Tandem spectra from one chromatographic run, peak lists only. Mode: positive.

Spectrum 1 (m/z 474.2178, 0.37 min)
86.097:29 132.080:4 132.102:100 145.050:15 163.063:8

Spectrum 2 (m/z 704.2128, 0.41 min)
163.060:13 325.113:5 353.092:5 362.097:28 365.106:100 366.110:7

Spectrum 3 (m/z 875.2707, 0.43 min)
353.093:5 362.097:100 363.099:9 533.155:11 533.655:6

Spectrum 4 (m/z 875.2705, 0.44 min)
362.096:100 363.099:7 533.152:12 533.656:4

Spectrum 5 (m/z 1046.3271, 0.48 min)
163.060:5 325.114:4 343.127:5 362.097:100 363.101:10 365.105:14 533.154:40 533.656:17 534.157:6

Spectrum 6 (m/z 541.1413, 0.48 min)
127.037:13 145.049:23 198.969:10 199.028:10 216.985:10 234.992:11 258.987:13 271.056:11 277.001:100 288.998:16 294.013:11 295.012:32 297.056:13 337.027:14 362.073:12 365.106:12 371.092:15 379.037:41 380.040:9 397.042:30 398.042:16 399.040:15

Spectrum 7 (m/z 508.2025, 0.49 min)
120.081:100 121.083:14 138.056:4 149.058:6 166.086:81 167.088:6 365.106:12

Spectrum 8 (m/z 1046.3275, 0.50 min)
163.062:5 325.114:7 362.097:100 363.101:7 365.105:15 533.153:43 533.656:20 534.155:6

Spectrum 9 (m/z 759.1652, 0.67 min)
204.098:8 270.048:7 279.036:17 280.044:11 310.031:8 321.049:48 332.091:8 344.087:8 365.103:22 367.113:8 377.034:7 417.046:27 419.040:16 434.008:6 435.062:48 436.063:8 483.101:100 484.102:22 564.527:6 582.069:10 603.141:37 606.078:6

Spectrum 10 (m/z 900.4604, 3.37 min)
84.083:17 116.073:24 158.096:14 183.151:25 185.088:15 211.145:29 240.134:26 258.150:18 259.143:14 298.175:18 309.152:20 327.158:17 353.222:17 370.171:14 371.227:100 372.225:19 413.216:20 441.203:24 556.279:16 557.275:14 871.941:27 900.465:34

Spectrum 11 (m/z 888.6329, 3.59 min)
120.078:18 183.149:18 184.148:11 189.124:5 191.117:7 211.142:48 219.113:23 240.134:8 286.178:100 287.181:19 293.682:5 416.140:5 478.203:7 479.000:5 484.998:5 517.316:6 528.904:5 663.408:5 673.316:6 727.030:5 737.789:5 851.378:6

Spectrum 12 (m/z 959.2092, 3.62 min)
143.116:4 183.150:30 189.123:9 211.146:26 212.149:6 286.176:100 287.180:20 288.179:6 385.240:5 858.909:7

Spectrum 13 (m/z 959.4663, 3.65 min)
171.108:4 183.150:25 189.119:8 211.142:32 286.176:100 287.185:18 858.391:4 858.659:6 888.159:4

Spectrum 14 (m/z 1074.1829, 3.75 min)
129.054:5 183.150:15 189.121:9 211.142:22 244.101:5 284.174:8 286.175:100 287.179:17 336.162:4 385.249:6 686.406:5 775.018:5 845.384:5 845.718:8 896.731:5 902.067:5 940.093:7 940.782:4 946.768:4 978.797:6 979.127:5 979.450:13

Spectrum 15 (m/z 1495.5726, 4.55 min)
180.101:22 183.146:20 263.175:32 291.170:45 292.171:18 293.186:100 303.169:45 321.183:75 322.190:31 339.194:17 388.220:23 418.233:32 453.244:19 501.308:24 531.315:40 1433.829:18 1434.068:24 1441.304:22 1441.557:48 1441.802:35 1442.046:48 1486.330:20

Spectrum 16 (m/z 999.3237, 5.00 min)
115.088:13 136.074:15 169.133:13 183.148:48 198.124:25 211.145:41 226.118:100 227.119:13 245.127:12 282.183:14 323.172:20 327.164:13 340.164:13 354.180:18 410.237:14 436.256:16 453.244:13 470.240:12 511.288:14 624.368:13 716.361:16 829.438:12

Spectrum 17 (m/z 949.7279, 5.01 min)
110.070:13 120.082:11 136.076:15 183.149:21 197.128:16 198.123:16 211.145:32 217.132:11 226.118:100 227.121:13 233.128:17 245.132:11 268.170:13 323.173:16 324.224:13 340.162:18 354.176:24 410.232:14 436.252:14 453.248:17 624.368:13 629.334:11

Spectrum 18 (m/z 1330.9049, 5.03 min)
169.135:16 183.149:20 197.128:16 211.142:22 226.117:100 227.124:14 245.131:23 268.162:19 318.143:20 323.170:28 327.169:15 410.239:14 436.253:47 453.248:18 473.243:20 511.290:13 566.317:13 578.304:26 598.306:13 624.375:21 776.476:17 905.493:13

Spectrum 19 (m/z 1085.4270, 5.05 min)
129.101:14 136.074:18 169.133:17 183.149:48 198.122:27 211.143:30 226.118:100 245.129:22 323.172:17 340.173:18 354.180:16 410.240:23 436.253:32 453.249:17 473.248:17 511.287:19 533.312:16 598.303:16 624.371:15 697.369:14 862.477:13 1083.076:15

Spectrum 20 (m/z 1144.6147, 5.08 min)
136.077:15 169.132:14 183.148:36 198.125:15 211.147:33 212.146:17 226.119:100 227.124:17 261.128:13 268.163:14 324.228:12 327.171:13 340.163:14 354.175:16 367.230:13 410.241:20 436.251:26 437.229:17 473.242:15 480.320:14 578.301:15 1059.619:13

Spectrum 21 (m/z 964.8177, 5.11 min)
110.070:13 169.136:17 183.149:44 197.129:18 198.124:30 205.119:12 211.146:37 217.132:12 226.119:100 227.103:12 227.118:13 323.170:12 339.202:14 340.159:16 354.172:19 410.238:12 436.263:20 453.247:21 507.225:12 511.292:12 716.356:13 729.397:13

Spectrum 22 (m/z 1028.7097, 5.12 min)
183.149:45 197.128:15 198.123:22 211.144:57 226.118:100 226.155:17 230.115:15 261.122:20 268.166:15 282.178:14 323.171:30 327.164:17 354.175:19 387.196:15 436.252:15 453.249:15 480.324:16 511.281:26 578.283:16 598.294:16 624.372:25 625.370:17

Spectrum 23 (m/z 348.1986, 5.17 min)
113.061:100 114.066:12 116.067:7 127.074:7 130.998:6 149.012:7 189.011:5 197.006:6 201.081:7 204.114:8 223.121:11 231.953:7 237.116:7 242.954:6 247.995:6 255.091:6 276.937:7 278.132:5 307.018:6

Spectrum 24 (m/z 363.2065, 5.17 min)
161.127:4 163.024:4 167.022:5 183.069:12 201.078:6 219.091:17 237.099:100 238.105:8 239.104:6 247.088:5 255.113:13 259.143:5 284.925:6 297.989:4 363.203:8

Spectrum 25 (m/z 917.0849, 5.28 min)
101.073:12 120.080:19 169.138:19 181.100:13 183.147:33 197.126:14 198.124:24 211.145:45 217.138:13 226.121:100 294.177:13 318.144:22 323.173:16 354.176:26 408.222:15 426.241:12 436.247:18 453.244:20 507.221:12 604.326:14 862.473:15 884.850:12

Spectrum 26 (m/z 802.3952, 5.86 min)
220.037:27 250.048:5 268.064:5 337.274:100 338.276:19 556.300:11

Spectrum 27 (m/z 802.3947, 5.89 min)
220.037:29 250.048:6 337.274:100 338.278:22 466.129:5 556.301:5 586.309:4

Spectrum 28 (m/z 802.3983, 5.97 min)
140.070:9 152.073:16 170.081:5 188.093:6 220.036:9 294.076:7 337.274:100 338.277:17 478.296:4 538.295:20 539.295:7 556.303:74 557.306:23 558.304:6 586.307:8 587.317:5 604.323:8 766.386:8 802.396:5

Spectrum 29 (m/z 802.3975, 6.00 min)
122.060:6 140.069:7 152.070:9 188.091:14 220.038:11 294.075:10 337.274:100 338.277:18 350.143:5 368.152:4 478.290:7 538.294:19 539.294:5 556.301:79 557.309:14 558.308:5 586.310:9 587.318:4 604.323:7 802.393:6

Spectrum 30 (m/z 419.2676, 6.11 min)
211.101:14 229.113:18 247.121:59 265.132:100 266.134:11 283.143:15

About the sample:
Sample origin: Homo sapiens
Instrument: maXis
Study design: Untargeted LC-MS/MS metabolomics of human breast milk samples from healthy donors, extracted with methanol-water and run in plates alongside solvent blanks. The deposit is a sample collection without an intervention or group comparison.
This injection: clinical group: healthy; method: positive ESI, C18 RP-UPLC, maXis Impact, 5 uL injection; material: breast milk; extract: methanol-water (4:1)
Accession: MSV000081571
